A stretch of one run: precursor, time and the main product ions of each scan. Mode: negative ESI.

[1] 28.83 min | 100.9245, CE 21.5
100.9245: 100; 76.9517: 3

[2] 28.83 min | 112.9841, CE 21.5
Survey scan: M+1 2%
68.9942: 100; 112.9841: 10

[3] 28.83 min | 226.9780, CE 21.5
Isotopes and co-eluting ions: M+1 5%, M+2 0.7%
112.9841: 100; 68.9942: 7

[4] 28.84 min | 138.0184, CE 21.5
138.0184: 100; 108.0199: 7; 96.9583: 6;
134.9797: 4; 73.0976: 3

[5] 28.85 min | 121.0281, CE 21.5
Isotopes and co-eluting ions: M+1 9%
121.0281: 100; 69.9741: 37; 79.9452: 3;
93.9236: 3

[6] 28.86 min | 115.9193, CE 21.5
115.9193: 100; 99.9243: 12

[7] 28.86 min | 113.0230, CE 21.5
68.9942: 100

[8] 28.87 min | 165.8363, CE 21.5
165.8363: 100; 70.1183: 15; 70.1141: 6;
88.6883: 3; 56.1530: 2; 109.8010: 2;
64.7769: 2; 90.1325: 2; 73.2882: 2;
50.6746: 2

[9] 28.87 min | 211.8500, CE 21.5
179.8583: 100; 180.8581: 38; 118.9228: 21;
211.8487: 18; 71.0530: 11

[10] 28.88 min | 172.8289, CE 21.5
172.8296: 100; 111.0802: 32; 112.9842: 11;
78.9530: 8; 129.8777: 5; 52.9725: 4

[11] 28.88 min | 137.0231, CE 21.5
93.0329: 100; 137.0231: 96; 93.0441: 47;
65.8957: 17

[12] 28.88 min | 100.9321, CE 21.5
100.9321: 100; 70.9141: 5; 70.9098: 5;
90.0335: 2

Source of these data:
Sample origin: Solanum lycopersicum
Mass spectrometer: Thermo Q Exactive Plus Orbitrap
Preparation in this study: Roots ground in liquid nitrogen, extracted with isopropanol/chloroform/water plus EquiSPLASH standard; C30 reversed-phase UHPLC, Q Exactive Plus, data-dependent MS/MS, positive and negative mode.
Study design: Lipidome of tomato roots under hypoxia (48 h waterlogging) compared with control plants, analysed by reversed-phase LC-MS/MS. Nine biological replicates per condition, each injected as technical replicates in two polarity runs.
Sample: extract: isopropanol/chloroform/methanol lipid extraction; strain: Moneymaker; treatment: hypoxia (48 h waterlogging); method: C30 reversed phase, negative mode; material: roots
Dataset: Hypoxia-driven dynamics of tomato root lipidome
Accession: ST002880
